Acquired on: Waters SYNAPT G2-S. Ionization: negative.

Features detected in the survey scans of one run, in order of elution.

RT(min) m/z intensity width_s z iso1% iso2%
4.94 213.113 5.6e2 16 - - -
4.94 164.928 2.9e2 48 - - -
4.94 386.151 1.6e2 28 - - -
5.00 377.085 7.3e2 21 - - -
5.00 425.217 6.1e2 16 - - -
5.00 143.936 3.2e2 20 - - -
5.00 297.900 3.1e2 51 - - -
5.00 329.871 2.3e2 59 - - -
5.00 469.173 1.7e2 28 - - -
5.08 513.232 8.1e2 31 - - -
5.08 151.923 7.9e2 189 - - -
5.08 253.105 6.8e2 35 - - -
5.08 452.922 4.4e2 76 - - -
5.08 317.880 3.3e2 127 - - -
5.08 158.978 2.5e2 63 - - -
5.14 327.075 8.0e2 21 - - -
5.14 401.081 7.5e2 25 - - -
5.14 149.061 6.7e2 15 - - -
5.14 617.170 5.7e2 25 - - -
5.14 427.123 4.7e2 36 - - -
5.14 161.925 2.2e2 43 - - -
5.14 475.836 2.2e2 59 - - -
5.14 162.893 2.0e2 48 - - -
5.21 347.171 9.3e2 12 - - -
5.21 497.236 4.5e2 28 - - -
5.21 429.137 4.3e2 28 - - -
5.21 206.972 3.6e2 41 - - -
5.21 520.910 3.1e2 52 - - -
5.21 291.881 2.3e2 28 - - -
5.21 186.940 1.9e2 25 - - -
5.21 306.917 1.7e2 36 - - -
5.21 152.922 1.5e2 43 - - -
5.21 511.173 1.3e2 31 - - -
5.27 355.138 8.7e2 12 - - -
5.27 384.934 6.5e2 104 - - -
5.27 378.918 5.9e2 61 - - -
5.27 289.065 4.5e2 28 - - -
5.27 102.972 2.3e2 31 - - -
5.27 219.137 1.9e2 28 - - -
5.33 289.885 6.7e2 169 - - -
5.33 341.159 3.3e2 31 - - -
5.33 190.928 3.0e2 81 - - -
5.33 163.941 2.6e2 68 - - -
5.33 365.888 2.5e2 40 - - -
5.33 514.891 2.2e2 63 - - -
5.41 243.880 6.4e2 149 - - -
5.41 281.151 4.5e2 16 - - -
5.41 254.925 4.1e2 23 - - -
5.41 385.872 2.5e2 31 - - -
5.41 322.912 2.3e2 28 - - -
5.41 352.853 1.9e2 43 - - -
5.47 357.052 5.3e2 40 - - -
5.47 207.931 4.6e2 89 - - -
5.47 425.040 3.5e2 28 - - -
5.47 344.020 3.2e2 40 - - -
5.47 149.908 3.1e2 89 - - -
5.47 211.908 2.5e2 72 - - -
5.47 582.878 1.4e2 36 - - -
5.54 339.866 4.3e2 36 - - -
5.54 443.155 3.6e2 53 - - -
5.54 167.918 2.7e2 153 - - -
5.54 189.003 2.1e2 24 - - -
5.54 192.929 1.6e2 52 - - -
5.60 207.102 4.3e2 28 - - -
5.60 376.171 2.5e2 25 - - -
5.60 171.103 1.9e2 24 - - -
5.60 154.948 1.9e2 36 - - -
5.68 479.191 3.1e2 40 - - -
5.68 150.915 2.7e2 76 - - -
5.74 209.118 3.6e2 20 - - -
5.74 121.030 1.9e2 15 - - -
5.74 245.895 1.8e2 33 - - -
5.87 449.236 8.5e2 20 - - -
5.87 391.160 5.9e2 52 - - -
5.87 253.106 5.0e2 35 - - -
6.01 475.217 7.7e2 40 - - -
6.01 479.151 6.8e2 45 - - -
6.01 228.009 5.3e2 69 - - -
6.01 483.178 4.0e2 20 - - -
6.01 267.120 3.3e2 33 - - -
6.01 271.874 2.2e2 84 - - -
6.07 473.237 8.0e2 89 - - -
6.07 336.147 7.6e2 21 - - -
6.07 274.112 7.6e2 43 - - -
6.07 303.144 6.9e2 32 - - -
6.07 511.216 6.3e2 20 - - -
6.07 211.097 4.1e2 37 - - -
6.07 545.257 3.4e2 24 - - -
6.15 399.162 8.6e2 40 - - -
6.15 157.014 6.8e2 37 - - -
6.15 505.190 4.1e2 33 - - -
6.15 471.183 3.0e2 17 - - -
6.21 433.151 6.6e2 24 - - -
6.21 515.210 6.0e2 29 - - -
6.21 315.180 4.7e2 57 - - -
6.27 525.230 7.7e2 62 - - -
6.27 360.184 5.5e2 61 - - -
6.35 286.144 7.8e2 40 - - -
6.35 501.231 7.3e2 24 - - -
6.35 532.174 6.9e2 20 - - -
6.35 414.158 6.2e2 29 - - -
6.35 183.102 6.1e2 60 - - -
6.35 544.258 5.3e2 29 - - -
6.35 297.170 4.9e2 29 - - -
6.41 279.121 9.4e2 17 - - -
6.41 285.171 8.9e2 17 - - -
6.41 323.146 3.0e2 33 - - -
6.49 533.295 5.0e2 37 - - -
6.49 493.169 3.1e2 24 - - -
6.49 369.227 2.9e2 29 - - -
6.55 595.269 7.1e2 49 - - -
6.55 385.187 6.5e2 20 - - -
6.55 315.145 5.1e2 45 - - -
6.55 239.165 4.7e2 36 - - -
6.63 551.244 9.5e2 45 - - -
6.63 379.211 9.3e2 24 - - -
6.63 265.144 5.6e2 32 - - -
6.63 397.147 5.1e2 20 - - -
6.69 405.212 8.8e2 20 - - -
6.69 485.237 8.8e2 57 - - -
6.69 211.134 8.2e2 65 - - -
6.69 293.138 6.2e2 45 - - -
6.69 387.202 5.1e2 25 - - -
6.69 555.278 3.5e2 32 - - -
6.74 355.158 8.4e2 33 - - -
6.74 281.620 8.3e2 35 - - -
6.74 552.247 6.8e2 25 - - -
6.74 449.180 5.7e2 24 - - -
6.74 444.194 4.3e2 53 - - -
6.74 429.248 3.7e2 49 - - -
6.74 467.227 3.4e2 24 - - -
6.82 475.261 5.5e2 45 - - -
6.82 519.315 3.3e2 41 - - -
6.88 415.232 8.5e2 57 - - -
6.88 489.196 6.8e2 32 - - -
6.88 493.208 5.1e2 45 - - -
6.88 226.145 4.6e2 28 - - -
6.88 457.242 4.3e2 53 - - -
6.88 425.217 3.0e2 17 - - -
6.96 232.058 7.2e2 20 - - -
6.96 103.003 5.7e2 28 - - -
6.96 455.263 3.6e2 48 - - -
7.02 402.196 6.1e2 37 - - -
7.02 373.186 4.8e2 49 - - -
7.02 499.253 4.5e2 49 - - -
7.02 584.231 3.5e2 28 - - -
7.10 443.227 8.7e2 35 - - -
7.10 263.127 7.8e2 24 - - -
7.10 353.199 7.2e2 53 - - -
7.10 501.268 4.3e2 57 - - -
7.16 195.139 5.3e2 32 - - -
7.16 441.248 4.2e2 37 - - -
7.16 445.281 4.2e2 23 - - -
7.16 501.305 3.4e2 28 - - -
7.16 431.264 2.8e2 20 - - -
7.16 503.321 2.7e2 35 - - -
7.22 357.190 5.8e2 15 - - -
7.22 433.242 4.7e2 20 - - -
7.22 479.264 3.1e2 23 - - -
7.22 513.306 2.2e2 28 - - -
7.30 277.142 7.7e2 16 - - -
7.30 237.150 6.5e2 62 - - -
7.30 529.296 6.0e2 16 - - -
7.30 469.243 4.6e2 25 - - -
7.30 279.159 2.4e2 32 - - -
7.36 395.171 8.0e2 28 - - -
7.36 459.258 2.9e2 28 - - -
7.36 461.179 2.4e2 16 - - -
7.43 225.060 6.8e2 36 - - -
7.43 325.147 5.6e2 20 - - -
7.43 467.226 4.8e2 25 - - -
7.43 209.155 4.4e2 28 - - -
7.43 327.163 4.2e2 25 - - -
7.43 471.113 3.5e2 45 - - -
7.43 351.183 2.5e2 41 - - -
7.43 200.881 1.9e2 40 - - -
7.49 453.210 8.5e2 41 - - -
7.49 347.206 7.9e2 25 - - -
7.49 493.242 6.9e2 36 - - -
7.49 393.188 3.7e2 32 - - -
7.49 396.889 3.1e2 32 - - -
7.49 239.085 2.8e2 36 - - -
7.49 186.930 1.8e2 53 - - -
7.57 128.928 2.0e2 33 - - -
7.63 381.226 3.6e2 15 - - -
7.63 473.108 3.3e2 33 - - -
7.69 361.163 4.5e2 33 - - -
7.69 231.932 3.0e2 72 - - -
7.69 154.947 2.6e2 60 - - -
7.77 183.012 7.2e2 31 - - -
7.77 199.852 3.2e2 48 - - -
7.77 268.868 2.2e2 28 - - -
7.82 323.190 6.6e2 21 - - -
7.82 150.916 5.1e2 127 - - -
7.82 461.154 3.1e2 33 - - -
7.82 174.864 3.0e2 48 - - -
7.82 112.051 2.5e2 81 - - -
7.82 459.298 1.9e2 31 - - -
7.90 339.163 8.3e2 21 - - -
7.90 465.101 3.2e2 31 - - -
7.90 101.934 2.4e2 48 - - -
7.90 529.144 2.2e2 25 - - -
7.96 279.614 8.3e2 40 - - -
7.96 399.230 7.6e2 25 - - -
7.96 289.619 4.3e2 31 - - -
7.96 337.185 2.1e2 40 - - -
7.96 285.206 1.4e2 28 - - -
8.04 101.941 2.2e2 48 - - -
8.10 187.942 2.4e2 87 - - -
8.10 166.910 1.8e2 43 - - -
8.15 196.906 2.5e2 44 - - -
8.15 168.990 2.4e2 64 - - -
8.15 176.859 2.4e2 56 - - -
8.15 191.021 1.8e2 20 - - -
8.15 104.954 1.7e2 36 - - -
8.23 311.222 4.4e2 31 - - -
8.23 165.981 3.2e2 31 - - -
8.23 353.178 2.8e2 40 - - -
8.23 306.825 1.8e2 31 - - -
8.23 149.995 1.8e2 49 - - -
8.29 146.939 7.4e2 132 - - -
8.29 529.303 5.8e2 21 - - -
8.29 267.144 2.8e2 96 - - -
8.29 656.887 1.9e2 48 - - -
8.29 225.070 1.8e2 48 - - -
8.37 295.137 8.6e2 31 - - -
8.37 395.247 4.2e2 25 - - -
8.37 489.276 3.7e2 28 - - -
8.37 341.196 2.5e2 20 - - -
8.37 381.231 2.5e2 56 - - -
8.37 536.876 1.8e2 28 - - -
8.43 194.924 2.2e2 112 - - -
8.56 309.173 6.8e2 81 - - -
8.56 396.893 5.0e2 64 - - -
8.56 367.215 4.8e2 23 - - -
8.62 283.136 6.2e2 36 - - -
8.62 179.056 2.3e2 31 - - -
8.76 192.929 4.9e2 112 - - -
8.76 258.913 3.3e2 28 - - -
8.76 313.237 2.8e2 48 - - -
8.76 312.171 2.4e2 56 - - -
8.83 102.949 4.6e2 160 - - -
8.83 166.911 1.5e2 31 - - -
8.83 684.813 1.5e2 44 - - -
8.89 818.773 2.5e2 48 - - -
8.89 199.851 2.5e2 40 - - -
8.97 271.228 5.8e2 40 - - -
8.97 305.083 5.3e2 36 - - -
8.97 588.895 3.4e2 87 - - -
9.03 279.163 6.8e2 73 - - -
9.03 171.947 3.4e2 36 - - -
9.03 295.227 3.2e2 48 - - -
9.03 330.898 2.9e2 20 - - -
9.09 398.886 4.1e2 60 - - -
9.09 353.215 1.6e2 28 - - -
9.17 146.923 4.1e2 116 - - -
9.22 328.903 5.5e2 116 - - -
9.22 183.012 5.1e2 37 - - -
9.22 321.209 4.1e2 101 - - -
9.22 260.916 3.7e2 76 - - -
9.22 842.764 2.5e2 28 - - -
9.22 111.009 1.9e2 23 - - -
9.30 411.241 3.2e2 28 - - -
9.30 530.862 2.4e2 41 - - -
9.30 397.227 1.6e2 41 - - -
9.36 165.979 8.0e2 96 - - -
9.36 396.889 6.3e2 84 - - -
9.36 258.916 5.9e2 73 - - -
9.36 159.892 2.1e2 40 - - -
9.44 326.903 9.2e2 41 - - -
9.44 177.903 6.2e2 28 - - -
9.44 834.755 4.8e2 37 - - -
9.44 784.742 3.9e2 24 - - -
9.44 332.844 3.7e2 76 - - -
9.44 118.933 3.0e2 119 - - -
9.44 307.157 2.8e2 44 - - -
9.44 842.698 2.7e2 28 - - -
9.44 768.772 2.4e2 68 - - -
9.44 818.785 2.4e2 85 - - -
9.44 831.695 2.4e2 56 - - -
9.50 114.934 8.9e2 73 - - -
9.50 256.846 8.9e2 28 - - -
9.50 494.820 7.7e2 60 - - -
9.50 478.847 5.7e2 78 - - -
9.50 199.851 5.5e2 45 - - -
9.50 698.782 5.2e2 53 - - -
9.50 195.906 5.1e2 85 - - -
9.50 432.191 4.0e2 33 - - -
9.50 374.808 3.9e2 44 - - -
9.50 408.908 3.8e2 65 - - -
9.50 614.823 3.8e2 60 - - -
9.50 799.708 3.7e2 32 - - -
9.50 180.900 3.6e2 57 - - -
9.50 546.832 3.5e2 73 - - -
9.50 272.881 3.0e2 37 - - -
9.50 217.853 2.8e2 37 - - -
9.50 368.797 2.7e2 24 - - -
9.50 196.903 2.6e2 52 - - -
9.50 532.865 2.6e2 37 - - -
9.50 430.806 2.5e2 28 - - -
9.50 816.763 1.8e2 35 - - -
9.56 394.891 8.6e2 60 - - -
9.56 190.928 7.4e2 129 - - -
9.56 290.860 7.3e2 37 - - -
9.56 766.770 6.6e2 28 - - -
9.56 294.830 4.5e2 28 - - -
9.56 482.914 3.6e2 93 - - -
9.56 398.953 3.4e2 104 - - -
9.56 353.200 3.3e2 60 - - -
9.56 750.795 3.2e2 76 - - -
9.56 421.226 3.0e2 32 - - -
9.56 198.934 2.9e2 80 - - -
9.56 808.653 2.9e2 28 - - -
9.56 462.879 2.9e2 35 - - -
9.56 286.976 2.8e2 85 - - -
9.56 326.187 2.8e2 15 - - -
9.56 138.910 2.8e2 53 - - -
9.56 792.693 1.9e2 28 - - -
9.56 689.829 1.8e2 33 - - -
9.64 118.927 9.2e2 48 - - -
9.64 377.271 8.8e2 65 1 26 -
9.64 142.998 7.4e2 68 - - -
9.64 782.741 5.4e2 56 - - -
9.64 562.806 5.3e2 76 - - -
9.64 578.779 5.3e2 45 - - -
9.64 327.127 5.2e2 24 - - -
9.64 166.997 5.0e2 65 - - -
9.64 656.883 4.7e2 72 - - -
9.64 176.895 4.6e2 57 - - -
9.64 272.885 4.4e2 73 - - -
9.64 840.702 3.1e2 40 - - -
9.64 275.885 3.1e2 73 - - -
9.64 300.811 3.1e2 56 - - -
9.64 816.690 3.0e2 28 - - -
9.64 239.067 2.6e2 20 - - -
9.69 662.828 5.0e2 65 - - -
9.69 100.926 4.7e2 157 - - -
9.69 682.806 4.6e2 63 - - -
9.69 184.916 4.4e2 48 - - -
9.69 752.730 4.3e2 28 - - -
9.69 218.988 4.3e2 33 - - -
9.69 578.867 3.8e2 53 - - -
9.69 824.724 3.2e2 80 - - -
9.69 618.885 2.9e2 25 - - -
9.69 246.038 2.9e2 213 - - -
9.69 636.825 2.9e2 28 - - -
9.69 254.808 2.7e2 45 - - -
9.69 400.831 2.5e2 60 - - -
9.69 140.981 2.5e2 45 - - -
9.69 814.783 2.3e2 28 - - -
9.69 416.803 2.1e2 49 - - -
9.69 825.806 1.6e2 32 - - -
9.77 646.769 6.1e2 56 - - -
9.77 714.753 5.9e2 48 - - -
9.77 104.954 5.0e2 48 - - -
9.77 374.813 4.3e2 65 - - -
9.77 594.756 4.2e2 32 - - -
9.77 584.793 4.2e2 61 - - -
9.77 239.835 4.2e2 52 - - -
9.77 748.786 4.0e2 48 - - -
9.77 264.856 3.4e2 60 - - -
9.77 466.942 2.7e2 65 - - -
9.77 810.748 2.0e2 32 - - -
9.83 330.966 5.0e2 100 - - -
9.83 433.188 4.5e2 53 - - -
9.83 308.983 4.2e2 40 - - -
9.83 500.837 4.1e2 15 - - -
9.83 710.749 4.1e2 28 - - -
9.83 662.744 3.8e2 60 - - -
9.83 730.729 3.6e2 73 - - -
9.83 546.838 3.4e2 28 - - -
9.83 218.989 3.2e2 73 - - -
9.83 466.937 3.1e2 65 - - -
9.83 223.841 3.1e2 76 - - -
9.83 605.873 2.4e2 63 - - -
9.83 273.936 2.1e2 28 - - -
9.83 774.775 2.0e2 40 - - -
9.83 772.717 1.9e2 32 - - -
9.83 790.685 1.8e2 28 - - -
9.91 358.846 8.5e2 68 - - -
9.91 348.888 7.6e2 56 - - -
9.91 426.833 7.6e2 61 - - -
9.91 157.012 6.7e2 48 - - -
9.91 636.810 6.6e2 48 - - -
9.91 290.858 5.2e2 60 - - -
9.91 630.795 5.1e2 104 - - -
9.91 442.805 4.2e2 85 - - -
9.91 526.764 3.9e2 32 - - -
9.91 780.735 3.2e2 28 - - -
9.91 652.713 2.8e2 28 - - -
9.91 668.771 2.6e2 101 - - -
9.91 322.796 2.4e2 60 - - -
9.91 303.200 2.2e2 41 - - -
9.97 290.944 6.7e2 60 - - -
9.97 798.716 5.8e2 81 - - -
9.97 312.836 5.3e2 52 - - -
9.97 201.858 5.2e2 41 - - -
9.97 510.794 4.9e2 89 - - -
9.97 470.895 4.5e2 20 - - -
9.97 238.815 4.3e2 69 - - -
